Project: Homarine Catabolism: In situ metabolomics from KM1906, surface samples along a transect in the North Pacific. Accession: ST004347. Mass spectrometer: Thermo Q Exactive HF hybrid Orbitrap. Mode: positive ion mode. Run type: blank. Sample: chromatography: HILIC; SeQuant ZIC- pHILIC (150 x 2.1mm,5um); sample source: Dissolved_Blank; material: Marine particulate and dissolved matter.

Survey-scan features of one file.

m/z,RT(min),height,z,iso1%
198.128,5.52,3.4e4,-,-
493.327,5.52,2.5e4,-,-
136.112,5.52,2.2e4,-,-
183.102,5.52,2.0e4,-,-
109.065,5.52,2.0e4,-,-
271.166,5.52,2.0e4,-,-
152.047,5.54,3.3e4,-,-
227.288,5.55,2.9e4,-,-
316.189,5.55,2.3e4,-,-
239.128,5.55,2.3e4,-,-
91.030,5.57,6.9e4,-,-
150.091,5.57,1.8e4,-,-
169.086,5.57,1.8e4,-,-
131.162,5.57,1.8e4,-,-
150.128,5.57,1.7e4,-,-
119.061,5.58,3.7e4,-,-
126.128,5.58,1.9e4,-,-
78.034,5.58,1.9e4,-,-
382.130,5.60,2.5e4,-,-
251.223,5.60,2.1e4,-,-
113.079,5.60,1.5e4,-,-
141.113,5.61,8.3e4,-,-
227.283,5.61,3.2e4,-,-
388.212,5.61,2.9e4,-,-
157.170,5.61,2.3e4,-,-
144.927,5.61,2.1e4,-,-
179.064,5.61,1.9e4,-,-
243.207,5.61,1.8e4,-,-
371.327,5.61,1.8e4,-,-
200.133,5.63,4.2e4,-,-
132.066,5.63,2.4e4,-,-
212.033,5.63,2.1e4,-,-
144.087,5.63,1.9e4,-,-
141.510,5.64,2.6e4,-,-
552.871,5.64,2.3e4,-,-
123.914,5.64,1.5e4,-,-
286.212,5.66,3.5e4,-,-
127.125,5.66,3.1e4,-,-
140.640,5.66,2.9e4,-,-
191.164,5.66,2.5e4,-,-
